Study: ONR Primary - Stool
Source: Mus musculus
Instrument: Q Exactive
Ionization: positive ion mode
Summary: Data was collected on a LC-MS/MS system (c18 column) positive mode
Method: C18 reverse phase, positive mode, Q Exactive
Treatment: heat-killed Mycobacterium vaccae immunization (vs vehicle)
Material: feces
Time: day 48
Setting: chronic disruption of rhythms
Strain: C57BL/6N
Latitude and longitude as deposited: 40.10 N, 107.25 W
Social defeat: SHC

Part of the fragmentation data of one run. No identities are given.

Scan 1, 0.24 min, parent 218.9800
 Peak m/z abundance
   84.081         1
   84.960         5
  116.988         1
  129.003         2
  134.999         3
  143.019         1
  147.014         3
  153.010         1
  159.014         1
  162.994         3
  172.978         2
  182.962         1
  190.953         1
  190.989        15
  191.990         2
  196.013         1
  200.973        15
  201.974         2
  208.964         1
  218.984       100

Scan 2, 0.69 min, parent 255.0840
 Peak m/z abundance
   59.965         6
   70.065         9
   84.081        11
  101.059         7
  140.034        25
  246.154         8
  255.084       100

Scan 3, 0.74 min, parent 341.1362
 Peak m/z abundance
   62.989         4
   73.981         4
   84.081         5
  110.071        10
  115.986         5
  137.029         5
  314.301         6
  316.112         5
  341.137       100

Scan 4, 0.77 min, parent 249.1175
 Peak m/z abundance
   51.947         4
   55.986         4
  230.104        22
  231.106         8
  249.118       100

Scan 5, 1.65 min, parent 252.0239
 Peak m/z abundance
  103.920         5
  207.077         9
  233.092        23
  234.095         8
  252.024       100

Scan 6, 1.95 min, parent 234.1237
 Peak m/z abundance
  141.840         6
  156.138        60
  174.149        63
  198.149         8
  234.125       100

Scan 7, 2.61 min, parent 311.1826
 Peak m/z abundance
   84.044        59
   84.081        81
   86.096        78
   91.054        67
   91.912        80
  130.065        74
  130.088        62
  140.007        65
  146.027        62
  160.844        60
  293.133       100

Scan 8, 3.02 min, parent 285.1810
 Peak m/z abundance
   84.081         6
   92.112         5
  239.175        30
  285.182       100

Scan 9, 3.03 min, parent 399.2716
 Peak m/z abundance
   58.082         3
   62.973         3
   70.065         3
   72.081         3
   84.081         4
  115.087         5
  187.152         4
  330.367         4
  381.184         4
  399.273       100

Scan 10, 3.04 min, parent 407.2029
 Peak m/z abundance
   72.081         9
   86.096        12
  120.081        33
  129.939         6
  407.203       100

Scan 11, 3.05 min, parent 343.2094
 Peak m/z abundance
   50.045         5
   70.065         4
   86.097        11
   91.910         8
  120.081         9
  203.056         8
  343.209       100

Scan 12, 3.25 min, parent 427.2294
 Peak m/z abundance
   84.081         4
  201.074        11
  371.249         3
  409.220        21
  427.229       100

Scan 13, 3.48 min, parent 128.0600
 Peak m/z abundance
   55.935        53
   82.065        31
   88.969        17
  128.062       100

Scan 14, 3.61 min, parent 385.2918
 Peak m/z abundance
   72.081         9
   95.086         5
  121.065         6
  178.162         5
  187.170         5
  220.133        12
  237.160        12
  350.232         5
  385.292       100

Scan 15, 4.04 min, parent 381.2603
 Peak m/z abundance
   72.081         5
   85.090         6
   93.070        11
   95.086         8
  107.086         6
  109.102         7
  134.880         6
  145.100         6
  173.856         6
  363.300         8
  381.263       100

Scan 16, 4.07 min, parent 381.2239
 Peak m/z abundance
   81.070         6
   95.085         7
  107.086         8
  135.116         6
  149.133         9
  161.133         7
  248.968         6
  363.304        10
  381.220       100

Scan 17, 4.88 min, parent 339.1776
 Peak m/z abundance
   51.018         4
   81.070         6
   91.911         4
   95.086        14
  295.168         6
  339.178       100

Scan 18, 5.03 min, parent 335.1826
 Peak m/z abundance
   50.067         4
   56.029         4
   86.995         5
  335.182       100

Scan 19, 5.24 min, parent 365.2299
 Peak m/z abundance
   65.049         4
   67.055         5
   69.070         4
   72.081         7
  103.873         4
  145.101         4
  183.206         5
  298.912         5
  348.290         8
  365.229       100

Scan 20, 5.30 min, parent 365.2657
 Peak m/z abundance
   91.913         4
   95.085         6
  104.910         3
  149.133         3
  159.117         3
  171.115         3
  365.267       100

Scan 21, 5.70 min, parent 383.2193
 Peak m/z abundance
   84.081        33
   95.086         6
  251.124         7
  367.120         7
  383.219       100

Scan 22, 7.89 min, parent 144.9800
 Peak m/z abundance
   62.929        17
  103.956        14
  121.966       100
  144.982         4

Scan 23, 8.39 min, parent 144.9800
 Peak m/z abundance
   62.929        20
  103.956        14
  121.966       100
  144.982         3

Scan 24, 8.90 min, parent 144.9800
 Peak m/z abundance
   62.929        19
  103.956        15
  121.966       100
  144.982         3

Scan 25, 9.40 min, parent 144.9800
 Peak m/z abundance
   62.929        19
  103.956        12
  121.966       100
  144.983         4
